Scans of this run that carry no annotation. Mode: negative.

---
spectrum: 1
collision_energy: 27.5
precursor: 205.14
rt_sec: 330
mz: [205.16, 189.09, 190.03]
rel_int: [999, 40, 11]

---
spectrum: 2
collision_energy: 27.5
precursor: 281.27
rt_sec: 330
mz: [263.19, 281.33, 264.27, 261.81, 82.94, 267.98]
rel_int: [999, 500, 191, 69, 26, 20]

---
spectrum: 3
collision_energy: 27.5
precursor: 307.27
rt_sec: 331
mz: [289.28, 290.33, 287.34, 271.34]
rel_int: [999, 238, 72, 39]

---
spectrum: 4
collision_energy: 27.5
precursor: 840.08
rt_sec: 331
mz: [778.38, 676.73, 693.36, 677.75, 719.16, 764.59, 782.55, 790.36, 719.95, 763.79]
rel_int: [999, 358, 341, 215, 190, 151, 98, 94, 89, 74]

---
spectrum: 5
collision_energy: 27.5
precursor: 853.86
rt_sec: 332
mz: [577.30, 551.30, 790.62, 690.49, 578.40, 552.35, 838.89, 731.49, 790.02, 691.43]
rel_int: [999, 952, 244, 164, 148, 89, 75, 67, 65, 62]

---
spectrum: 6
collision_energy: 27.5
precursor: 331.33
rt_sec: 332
mz: [313.33, 314.40, 331.35]
rel_int: [999, 251, 45]

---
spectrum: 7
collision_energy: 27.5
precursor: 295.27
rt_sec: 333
mz: [277.35, 295.26, 278.35, 237.13, 211.06, 267.35, 181.34, 293.30, 259.23, 275.12]
rel_int: [999, 756, 203, 176, 109, 107, 63, 62, 56, 54]

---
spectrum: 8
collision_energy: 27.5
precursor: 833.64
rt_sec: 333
mz: [553.30, 391.10, 255.16, 699.62, 741.69, 577.38, 700.53, 571.31, 279.15, 742.67]
rel_int: [999, 637, 421, 391, 279, 278, 251, 230, 228, 223]

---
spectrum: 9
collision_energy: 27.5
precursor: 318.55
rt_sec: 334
mz: [298.51, 297.68, 299.47, 318.80, 286.99, 300.21, 285.16, 243.15, 209.38, 148.51]
rel_int: [999, 446, 105, 85, 60, 57, 43, 41, 34, 20]

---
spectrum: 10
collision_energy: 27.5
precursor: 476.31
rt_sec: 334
mz: [279.27, 280.23]
rel_int: [999, 72]

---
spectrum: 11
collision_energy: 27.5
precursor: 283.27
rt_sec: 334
mz: [283.27, 265.24, 266.34, 264.36, 199.28, 174.08, 187.20, 268.29, 225.10, 203.11]
rel_int: [999, 749, 149, 78, 56, 41, 28, 26, 24, 24]

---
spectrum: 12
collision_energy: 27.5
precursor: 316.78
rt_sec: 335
mz: [297.51, 296.73, 316.79, 272.33, 286.50]
rel_int: [999, 230, 45, 41, 20]

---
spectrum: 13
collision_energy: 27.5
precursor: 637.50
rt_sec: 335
mz: [505.39, 418.44, 318.53, 317.57, 417.35, 506.46, 580.48, 376.40, 331.23, 375.40]
rel_int: [999, 933, 731, 678, 497, 317, 251, 207, 190, 153]

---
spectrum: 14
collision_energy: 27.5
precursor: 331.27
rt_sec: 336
mz: [313.34, 314.24, 331.29]
rel_int: [999, 161, 36]

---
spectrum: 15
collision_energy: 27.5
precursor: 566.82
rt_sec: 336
mz: [549.54, 522.51, 547.47, 519.60, 311.13, 548.53, 477.27, 312.63, 314.08, 536.54]
rel_int: [999, 801, 551, 440, 425, 425, 400, 385, 308, 292]

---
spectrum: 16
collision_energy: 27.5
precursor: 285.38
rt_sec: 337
mz: [266.31, 285.35, 267.27, 241.45]
rel_int: [999, 99, 89, 22]

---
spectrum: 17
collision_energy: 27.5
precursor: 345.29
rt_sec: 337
mz: [313.34, 314.33, 331.29, 327.32]
rel_int: [999, 214, 46, 21]

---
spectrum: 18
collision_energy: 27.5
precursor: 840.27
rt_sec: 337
mz: [778.54, 719.44, 693.37, 790.53, 720.48, 777.81, 763.52, 676.69, 764.56, 480.43]
rel_int: [999, 274, 243, 103, 70, 59, 46, 43, 29, 22]

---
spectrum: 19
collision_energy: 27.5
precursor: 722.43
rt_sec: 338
mz: [303.22, 436.29, 259.34, 304.28, 418.28, 437.38]
rel_int: [999, 404, 109, 90, 61, 31]

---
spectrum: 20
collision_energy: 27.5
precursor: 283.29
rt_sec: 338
mz: [265.30, 283.33, 266.37, 264.66, 173.94, 187.17, 239.21, 250.97, 199.19, 254.17]
rel_int: [999, 665, 198, 113, 78, 70, 60, 59, 45, 33]

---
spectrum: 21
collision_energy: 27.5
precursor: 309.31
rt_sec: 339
mz: [291.26, 281.53, 309.39, 292.20, 217.16, 195.52, 221.11, 265.45, 247.09, 225.24]
rel_int: [999, 224, 205, 172, 113, 62, 57, 50, 47, 41]

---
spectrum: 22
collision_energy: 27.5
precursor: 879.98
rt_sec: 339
mz: [731.76, 568.27, 554.42, 600.24, 816.38, 553.32, 599.37, 555.36, 522.29, 601.33]
rel_int: [999, 919, 911, 886, 553, 551, 514, 445, 407, 404]

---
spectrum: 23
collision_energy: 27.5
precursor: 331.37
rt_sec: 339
mz: [313.28, 314.25, 331.30]
rel_int: [999, 181, 34]

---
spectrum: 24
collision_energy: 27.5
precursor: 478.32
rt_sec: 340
mz: [281.25, 282.27]
rel_int: [999, 43]

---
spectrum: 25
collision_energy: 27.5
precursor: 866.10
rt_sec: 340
mz: [804.47, 745.40, 743.63, 719.54, 803.83, 814.59, 802.62, 746.33, 578.23, 702.55]
rel_int: [999, 441, 342, 325, 292, 234, 231, 209, 179, 131]

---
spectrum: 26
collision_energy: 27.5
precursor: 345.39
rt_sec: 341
mz: [313.29, 314.27, 331.28]
rel_int: [999, 195, 49]

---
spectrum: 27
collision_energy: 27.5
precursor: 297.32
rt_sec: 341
mz: [279.31, 297.40, 280.95, 280.21, 182.95, 294.43, 184.05, 253.20, 282.17, 278.09]
rel_int: [999, 774, 517, 472, 432, 429, 267, 187, 183, 156]

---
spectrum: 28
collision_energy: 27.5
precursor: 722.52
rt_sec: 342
mz: [303.30, 436.32, 304.32, 259.24, 437.28, 418.28]
rel_int: [999, 385, 90, 81, 64, 54]

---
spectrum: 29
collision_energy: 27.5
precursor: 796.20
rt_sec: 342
mz: [749.21, 731.23, 750.38, 774.91, 476.40, 775.76, 680.46, 536.55, 732.40, 311.45]
rel_int: [999, 799, 451, 441, 332, 284, 275, 272, 221, 181]

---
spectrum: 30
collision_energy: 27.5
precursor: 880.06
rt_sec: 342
mz: [577.31, 568.33, 415.26, 279.21, 601.27, 731.65, 816.34, 595.44, 303.35, 540.29]
rel_int: [999, 557, 524, 500, 377, 309, 251, 248, 219, 207]

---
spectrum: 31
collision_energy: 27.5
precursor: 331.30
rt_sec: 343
mz: [313.32, 314.26, 331.24]
rel_int: [999, 156, 28]

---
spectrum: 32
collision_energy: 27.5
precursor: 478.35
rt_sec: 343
mz: [281.28, 282.24]
rel_int: [999, 83]

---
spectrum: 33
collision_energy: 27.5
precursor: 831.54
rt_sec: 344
mz: [699.65, 741.58, 553.27, 754.52, 391.21, 255.21, 695.36, 575.26, 554.23, 571.37]
rel_int: [999, 954, 874, 528, 445, 354, 234, 193, 192, 188]

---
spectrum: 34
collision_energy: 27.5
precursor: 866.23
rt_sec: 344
mz: [804.64, 745.47, 719.34, 804.01, 746.54, 789.54, 504.47, 285.40]
rel_int: [999, 416, 296, 171, 87, 62, 27, 24]

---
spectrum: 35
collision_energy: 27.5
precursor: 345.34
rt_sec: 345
mz: [313.29, 314.30, 331.31]
rel_int: [999, 229, 50]

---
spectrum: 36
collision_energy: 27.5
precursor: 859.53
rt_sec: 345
mz: [579.33, 281.16, 417.20, 580.38, 577.32, 279.26, 597.38, 415.29, 282.39, 578.55]
rel_int: [999, 722, 652, 248, 222, 182, 177, 172, 149, 145]

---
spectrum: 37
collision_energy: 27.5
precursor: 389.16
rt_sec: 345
mz: [297.22, 315.12, 271.27]
rel_int: [999, 885, 38]

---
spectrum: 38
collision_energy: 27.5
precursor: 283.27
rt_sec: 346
mz: [265.15, 173.94, 199.05, 187.17, 266.31, 134.99, 189.12, 83.03, 158.99, 263.20]
rel_int: [999, 594, 276, 249, 190, 127, 118, 115, 77, 70]

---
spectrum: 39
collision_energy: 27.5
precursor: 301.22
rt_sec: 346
mz: [257.16, 203.05, 283.26, 227.18]
rel_int: [999, 48, 32, 27]

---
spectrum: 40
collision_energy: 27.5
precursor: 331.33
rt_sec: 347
mz: [313.35, 314.36, 331.30]
rel_int: [999, 141, 29]

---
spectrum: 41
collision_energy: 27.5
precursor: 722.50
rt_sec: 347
mz: [303.19, 436.29, 304.25, 259.17, 437.45, 418.28]
rel_int: [999, 420, 96, 84, 49, 47]

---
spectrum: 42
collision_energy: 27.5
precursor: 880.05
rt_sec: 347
mz: [577.34, 568.37, 716.47, 578.26, 731.59, 579.25, 828.62, 715.75, 281.27, 279.23]
rel_int: [999, 246, 215, 206, 164, 155, 126, 123, 121, 106]

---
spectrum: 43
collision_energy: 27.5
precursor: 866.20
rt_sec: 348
mz: [804.51, 745.50, 719.44, 803.81, 746.48, 743.61, 789.38, 802.48, 744.60, 718.80]
rel_int: [999, 365, 302, 204, 130, 113, 74, 69, 63, 39]

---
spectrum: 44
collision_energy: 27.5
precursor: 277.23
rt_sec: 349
mz: [233.23, 259.13, 260.31, 179.15, 191.13, 234.24, 257.22]
rel_int: [999, 296, 50, 42, 26, 25, 22]

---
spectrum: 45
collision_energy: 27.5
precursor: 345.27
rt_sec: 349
mz: [313.29, 314.25, 331.27]
rel_int: [999, 177, 51]

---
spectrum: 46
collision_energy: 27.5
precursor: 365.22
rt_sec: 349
mz: [273.17, 291.22]
rel_int: [999, 443]

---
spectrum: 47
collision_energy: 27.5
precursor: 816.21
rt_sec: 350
mz: [754.58, 695.23, 764.64, 669.37, 753.98, 740.43, 695.84, 696.51, 787.31, 739.59]
rel_int: [999, 481, 394, 279, 184, 165, 141, 139, 103, 69]

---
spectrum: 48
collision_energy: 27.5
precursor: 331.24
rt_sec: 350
mz: [313.37, 314.28, 331.27]
rel_int: [999, 134, 28]

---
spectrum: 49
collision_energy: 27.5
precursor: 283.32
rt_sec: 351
mz: [283.26, 265.30, 174.07, 264.31, 266.31, 199.18, 239.18, 187.22, 135.08, 226.05]
rel_int: [999, 637, 198, 140, 128, 117, 89, 75, 57, 55]

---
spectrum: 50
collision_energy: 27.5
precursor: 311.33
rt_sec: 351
mz: [293.32, 182.92, 311.31, 294.31, 247.01, 184.00, 281.12, 279.27, 198.14, 283.50]
rel_int: [999, 397, 251, 95, 48, 43, 42, 38, 33, 28]

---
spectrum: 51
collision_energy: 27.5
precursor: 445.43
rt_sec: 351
mz: [313.37, 415.32, 314.40, 427.36, 191.01, 416.34, 295.31, 428.48, 331.31]
rel_int: [999, 341, 182, 134, 98, 97, 48, 43, 30]

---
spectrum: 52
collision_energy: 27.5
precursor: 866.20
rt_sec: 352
mz: [804.38, 745.26, 719.42, 783.50, 743.50, 746.54, 802.40, 814.20, 808.62, 475.08]
rel_int: [999, 367, 274, 186, 136, 105, 104, 93, 92, 88]

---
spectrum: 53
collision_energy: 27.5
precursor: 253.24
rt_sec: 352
mz: [253.14, 235.20, 236.30, 209.12, 225.13, 208.20]
rel_int: [999, 208, 49, 21, 9, 8]

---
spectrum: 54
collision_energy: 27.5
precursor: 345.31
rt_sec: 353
mz: [313.33, 314.30, 331.31]
rel_int: [999, 149, 31]

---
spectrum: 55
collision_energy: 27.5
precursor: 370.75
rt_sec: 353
mz: [354.28, 312.16, 352.26, 353.31, 326.26, 327.28, 351.23, 313.22, 325.33, 355.22]
rel_int: [999, 913, 808, 756, 587, 399, 363, 304, 286, 267]

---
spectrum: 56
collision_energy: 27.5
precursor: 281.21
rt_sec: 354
mz: [263.18, 281.32, 262.40, 264.29, 237.20, 224.37, 94.81, 222.06, 251.20, 248.11]
rel_int: [999, 401, 380, 372, 156, 91, 90, 83, 74, 65]

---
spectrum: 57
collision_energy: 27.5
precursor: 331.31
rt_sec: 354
mz: [313.29, 314.26, 331.24]
rel_int: [999, 165, 37]

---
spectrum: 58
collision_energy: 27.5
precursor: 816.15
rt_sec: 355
mz: [754.42, 695.54, 766.03, 669.25, 764.50, 752.26, 740.43, 783.90, 748.66, 773.96]
rel_int: [999, 461, 357, 299, 237, 201, 176, 144, 127, 124]

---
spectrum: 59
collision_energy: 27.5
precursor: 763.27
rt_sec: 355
mz: [629.68, 628.76, 630.58, 627.55, 631.54, 616.59, 436.24, 726.44, 671.46, 727.33]
rel_int: [999, 459, 301, 220, 92, 70, 64, 58, 35, 21]

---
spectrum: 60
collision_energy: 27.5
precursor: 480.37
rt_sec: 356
mz: [409.38, 424.31, 408.62, 425.39, 423.22, 437.39, 421.36]
rel_int: [999, 653, 143, 76, 75, 35, 24]

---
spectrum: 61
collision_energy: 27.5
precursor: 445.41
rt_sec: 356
mz: [313.24, 415.37, 314.24, 427.38, 416.35, 191.00, 428.43, 295.20, 331.31]
rel_int: [999, 348, 222, 126, 109, 108, 55, 51, 30]

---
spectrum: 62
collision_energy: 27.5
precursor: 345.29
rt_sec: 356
mz: [313.26, 314.36, 331.25]
rel_int: [999, 202, 52]

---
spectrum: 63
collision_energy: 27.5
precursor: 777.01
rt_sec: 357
mz: [643.56, 642.69, 644.50, 641.72, 760.05, 759.21, 446.22, 364.39, 741.63, 743.85]
rel_int: [999, 363, 336, 330, 191, 132, 121, 101, 95, 86]

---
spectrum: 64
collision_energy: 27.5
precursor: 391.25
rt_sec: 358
mz: [299.21, 317.20, 273.21]
rel_int: [999, 421, 23]

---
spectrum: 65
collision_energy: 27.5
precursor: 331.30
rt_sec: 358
mz: [313.25, 314.29, 331.27]
rel_int: [999, 245, 42]

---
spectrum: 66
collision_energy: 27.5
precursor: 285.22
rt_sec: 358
mz: [267.23, 173.98, 268.23, 201.15, 189.17, 159.07, 265.16, 161.08, 123.10, 175.16]
rel_int: [999, 756, 167, 135, 111, 102, 101, 66, 55, 51]

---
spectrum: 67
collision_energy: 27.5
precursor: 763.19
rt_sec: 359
mz: [629.63, 628.80, 630.57, 627.63, 631.58, 743.59, 687.63]
rel_int: [999, 564, 298, 238, 49, 45, 27]

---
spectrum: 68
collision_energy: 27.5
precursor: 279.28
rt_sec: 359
mz: [261.24, 262.21, 260.60, 243.16, 259.13, 207.11, 234.23, 279.31]
rel_int: [999, 143, 68, 32, 27, 25, 22, 21]

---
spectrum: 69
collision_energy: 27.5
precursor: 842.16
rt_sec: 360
mz: [780.57, 790.45, 721.53, 766.67, 765.54, 779.45, 695.69, 694.98, 778.66, 693.68]
rel_int: [999, 582, 556, 474, 351, 296, 285, 274, 219, 204]

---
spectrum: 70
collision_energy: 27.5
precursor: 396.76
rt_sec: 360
mz: [369.06, 377.27, 378.32, 351.43, 366.28, 379.47, 355.25, 367.38, 397.07, 363.93]
rel_int: [999, 960, 780, 494, 397, 228, 225, 217, 164, 154]

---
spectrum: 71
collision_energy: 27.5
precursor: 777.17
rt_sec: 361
mz: [643.68, 642.67, 641.55, 644.64, 760.74, 687.50, 761.75, 759.95, 717.82, 716.24]
rel_int: [999, 409, 276, 228, 159, 123, 105, 91, 83, 81]

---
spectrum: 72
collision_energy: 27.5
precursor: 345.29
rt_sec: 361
mz: [313.39, 314.27, 331.30]
rel_int: [999, 126, 34]

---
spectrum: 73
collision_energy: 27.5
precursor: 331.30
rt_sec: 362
mz: [313.30, 314.30, 331.28]
rel_int: [999, 213, 44]

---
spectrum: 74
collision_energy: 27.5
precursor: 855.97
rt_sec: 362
mz: [579.46, 674.59, 281.25, 778.37, 417.29, 575.40, 822.60, 838.62, 692.99, 779.08]
rel_int: [999, 606, 439, 433, 313, 283, 280, 270, 248, 224]

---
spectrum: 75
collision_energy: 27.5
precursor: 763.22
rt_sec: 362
mz: [616.51, 629.60, 642.50, 628.59, 630.67, 627.63, 687.60, 701.81, 688.51, 631.54]
rel_int: [999, 372, 143, 130, 114, 75, 58, 57, 24, 23]

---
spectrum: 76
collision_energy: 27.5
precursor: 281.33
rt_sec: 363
mz: [262.37, 281.22, 263.20, 264.27, 236.99, 253.18, 225.10, 244.08, 252.15, 249.16]
rel_int: [999, 769, 611, 129, 124, 97, 52, 42, 41, 39]

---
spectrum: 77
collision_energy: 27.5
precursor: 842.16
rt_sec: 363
mz: [780.61, 766.55, 790.47, 767.50, 721.37, 722.51, 522.61, 410.58, 779.26, 650.59]
rel_int: [999, 787, 503, 324, 236, 225, 214, 170, 165, 139]

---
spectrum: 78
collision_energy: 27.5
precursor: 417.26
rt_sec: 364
mz: [343.22, 325.20]
rel_int: [999, 446]

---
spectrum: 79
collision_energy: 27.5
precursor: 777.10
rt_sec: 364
mz: [643.64, 642.71, 759.84, 641.55, 762.52, 644.99, 743.60, 687.58, 477.88, 688.60]
rel_int: [999, 360, 304, 276, 158, 156, 108, 93, 54, 53]

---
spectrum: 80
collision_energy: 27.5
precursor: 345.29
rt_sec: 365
mz: [313.30, 314.27, 331.22]
rel_int: [999, 154, 36]

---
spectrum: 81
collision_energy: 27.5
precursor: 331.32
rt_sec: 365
mz: [313.29, 314.27, 331.27]
rel_int: [999, 211, 40]

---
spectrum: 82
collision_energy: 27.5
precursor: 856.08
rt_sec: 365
mz: [780.38, 553.19, 794.49, 281.25, 854.52, 823.05, 692.66, 417.30, 579.20, 695.31]
rel_int: [999, 457, 407, 303, 246, 222, 204, 137, 137, 125]

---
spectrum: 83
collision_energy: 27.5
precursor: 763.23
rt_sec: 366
mz: [616.50, 629.63, 642.51, 628.57, 687.61, 701.65, 630.55, 627.55]
rel_int: [999, 169, 152, 61, 57, 57, 49, 34]

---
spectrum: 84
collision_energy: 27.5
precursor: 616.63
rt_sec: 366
mz: [378.19, 360.38, 571.58, 599.06, 584.47, 277.24, 583.81, 379.18, 255.24, 555.11]
rel_int: [999, 658, 348, 318, 192, 135, 121, 119, 85, 63]

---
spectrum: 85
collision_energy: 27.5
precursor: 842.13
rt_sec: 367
mz: [780.57, 721.41, 695.38, 766.49, 722.40, 765.30, 791.13, 767.59, 790.02, 619.54]
rel_int: [999, 599, 435, 154, 128, 79, 74, 44, 31, 29]

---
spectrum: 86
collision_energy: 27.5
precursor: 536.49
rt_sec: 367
mz: [506.40, 336.36, 311.37, 310.36, 504.56, 507.60, 337.31, 207.09, 352.31, 488.56]
rel_int: [999, 934, 587, 420, 351, 341, 214, 170, 165, 137]

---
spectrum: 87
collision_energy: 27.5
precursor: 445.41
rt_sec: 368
mz: [313.26, 415.29, 314.27, 427.38, 416.42, 191.01, 428.42, 295.23, 331.27]
rel_int: [999, 306, 188, 123, 115, 105, 45, 44, 34]

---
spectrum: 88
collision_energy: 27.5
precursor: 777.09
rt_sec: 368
mz: [643.63, 642.70, 761.69, 759.40, 760.71, 641.75, 644.77, 690.85, 418.36, 687.39]
rel_int: [999, 283, 234, 175, 174, 154, 121, 106, 93, 92]

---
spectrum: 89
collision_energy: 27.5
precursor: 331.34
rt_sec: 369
mz: [313.30, 314.25, 331.29]
rel_int: [999, 170, 32]

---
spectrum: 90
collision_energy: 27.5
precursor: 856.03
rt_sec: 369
mz: [854.38, 780.66, 765.53, 794.43, 792.65, 800.47, 391.35, 281.14, 706.72, 778.71]
rel_int: [999, 762, 760, 642, 599, 585, 566, 557, 430, 412]

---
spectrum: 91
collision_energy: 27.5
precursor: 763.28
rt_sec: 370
mz: [616.59, 642.57, 701.52, 629.56, 687.57]
rel_int: [999, 132, 50, 48, 22]

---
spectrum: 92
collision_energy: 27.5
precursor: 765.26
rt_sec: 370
mz: [617.51, 616.65, 643.58, 702.62, 642.47]
rel_int: [999, 710, 145, 83, 53]

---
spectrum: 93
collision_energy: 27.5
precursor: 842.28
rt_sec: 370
mz: [780.44, 721.45, 695.49, 377.23, 722.48, 766.63, 694.80, 532.54, 825.49, 403.25]
rel_int: [999, 536, 276, 98, 97, 95, 64, 40, 38, 35]

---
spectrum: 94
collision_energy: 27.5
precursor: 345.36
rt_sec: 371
mz: [313.32, 314.30, 331.27]
rel_int: [999, 221, 46]

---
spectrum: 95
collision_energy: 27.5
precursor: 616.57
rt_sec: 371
mz: [378.37, 360.10, 599.48, 379.10, 253.22, 345.35, 363.25, 299.37, 281.31, 269.10]
rel_int: [999, 416, 199, 146, 89, 64, 55, 52, 49, 48]

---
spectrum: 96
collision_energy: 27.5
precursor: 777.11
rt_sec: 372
mz: [643.70, 642.60, 641.49, 759.61, 761.69, 743.71, 644.77, 687.83, 521.57, 719.50]
rel_int: [999, 403, 190, 179, 161, 160, 115, 112, 96, 76]

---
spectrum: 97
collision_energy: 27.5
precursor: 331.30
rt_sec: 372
mz: [313.32, 314.28, 331.28]
rel_int: [999, 172, 33]

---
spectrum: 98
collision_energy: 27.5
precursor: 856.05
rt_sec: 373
mz: [553.34, 579.37, 551.27, 255.25, 391.42, 552.25, 580.34, 601.38, 303.11, 577.39]
rel_int: [999, 964, 814, 573, 454, 317, 313, 252, 236, 231]

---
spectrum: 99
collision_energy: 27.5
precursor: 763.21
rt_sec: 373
mz: [616.49, 642.53, 629.68, 701.67, 628.62, 687.57]
rel_int: [999, 134, 70, 59, 31, 24]

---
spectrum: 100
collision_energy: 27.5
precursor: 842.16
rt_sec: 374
mz: [780.54, 721.50, 695.46, 766.50, 765.24, 790.51, 778.53, 768.68, 377.27, 528.77]
rel_int: [999, 574, 350, 197, 173, 156, 143, 141, 132, 128]

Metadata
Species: Rattus norvegicus
Mass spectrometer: Thermo Q Exactive Orbitrap
Method: negative mode, reversed phase C18-PFP
Material: brain tissue
Sample: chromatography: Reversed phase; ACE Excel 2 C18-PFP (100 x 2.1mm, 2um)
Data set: Cocaine administration and withdrawal
Repository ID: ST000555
